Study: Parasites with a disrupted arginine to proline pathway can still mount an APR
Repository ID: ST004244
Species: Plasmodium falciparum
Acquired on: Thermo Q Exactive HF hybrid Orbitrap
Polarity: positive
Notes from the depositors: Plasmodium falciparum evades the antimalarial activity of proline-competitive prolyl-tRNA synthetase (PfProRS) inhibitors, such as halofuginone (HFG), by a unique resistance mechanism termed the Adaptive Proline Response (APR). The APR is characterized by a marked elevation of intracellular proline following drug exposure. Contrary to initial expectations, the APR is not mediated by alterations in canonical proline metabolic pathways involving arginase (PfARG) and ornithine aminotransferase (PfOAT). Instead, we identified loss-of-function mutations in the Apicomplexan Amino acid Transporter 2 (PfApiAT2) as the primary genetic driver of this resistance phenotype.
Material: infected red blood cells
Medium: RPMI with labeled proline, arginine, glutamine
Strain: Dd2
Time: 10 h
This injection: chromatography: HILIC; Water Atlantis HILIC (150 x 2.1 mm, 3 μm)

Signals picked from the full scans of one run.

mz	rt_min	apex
79.836	5.73	7.0e5
79.612	5.73	4.4e5
714.506	5.73	1.1e6
704.558	5.73	4.1e5
74.096	5.74	5.6e5
244.079	5.75	3.9e6
328.320	5.75	1.2e6
690.505	5.75	8.5e5
100.076	5.75	2.5e6
204.087	5.75	1.7e6
74.096	5.75	6.3e5
138.055	5.75	5.0e5
314.305	5.77	1.7e6
198.185	5.77	3.8e6
196.170	5.77	2.6e6
118.065	5.77	6.2e5
74.096	5.79	8.0e5
118.065	5.79	6.4e5
75.071	5.79	6.3e5
124.087	5.79	3.2e6
204.087	5.79	1.8e6
332.330	5.80	7.0e5
172.133	5.80	6.8e5
75.071	5.80	6.3e5
100.076	5.80	3.0e6
186.222	5.80	1.6e6
118.065	5.80	7.1e5
790.559	5.80	5.9e5
204.087	5.81	3.6e6
788.542	5.81	2.5e6
126.055	5.81	8.6e5
263.073	5.81	7.2e5
141.000	5.81	6.0e5
75.072	5.81	5.0e5
168.065	5.81	4.1e5
124.087	5.82	3.0e6
186.222	5.82	2.2e6
172.133	5.82	7.3e5
368.424	5.82	5.2e5
286.273	5.82	4.8e5
272.294	5.82	4.7e5
74.096	5.84	8.2e5
304.299	5.84	5.2e5
158.027	5.85	1.9e6
141.000	5.85	7.1e5
118.065	5.85	6.8e5
102.128	5.86	6.4e5
124.087	5.86	3.0e6
204.086	5.87	2.6e6
615.178	5.87	1.0e6
195.088	5.87	8.3e5
126.055	5.87	7.6e5
100.076	5.87	2.7e6
244.079	5.87	2.2e6
172.133	5.87	8.2e5
124.087	5.88	3.0e6
244.263	5.88	2.2e6
388.253	5.88	5.8e5
100.075	5.90	2.9e6
196.170	5.90	3.1e6
244.079	5.90	2.0e6
74.096	5.90	8.9e5
195.088	5.90	8.4e5
244.263	5.90	2.4e6
102.128	5.90	6.5e5
242.284	5.90	6.0e5
258.279	5.90	5.0e5
158.027	5.91	1.7e6
204.086	5.92	1.5e6
330.299	5.92	6.2e5
118.065	5.93	6.6e5
304.284	5.94	5.3e5
302.304	5.95	2.9e6
244.079	5.95	1.5e6
289.263	5.95	5.8e5
330.336	5.95	4.8e5
202.216	5.97	8.0e5
634.406	5.97	4.8e5
124.087	5.97	2.8e6
118.065	5.98	6.8e5
187.225	5.98	3.1e6
130.159	5.99	3.8e6
100.075	5.99	2.9e6
141.000	5.99	6.4e5
199.188	5.99	6.4e5
158.027	6.00	1.7e6
102.128	6.01	6.1e5
100.075	6.02	3.1e6
172.133	6.02	8.5e5
182.190	6.02	4.7e5
284.331	6.02	1.8e6
608.391	6.02	1.2e6
74.096	6.02	9.3e5
231.170	6.02	5.5e5
124.087	6.02	2.7e6
244.263	6.02	1.6e6
217.154	6.02	1.2e6
195.088	6.02	8.9e5
230.247	6.02	8.2e5
102.128	6.02	7.3e5
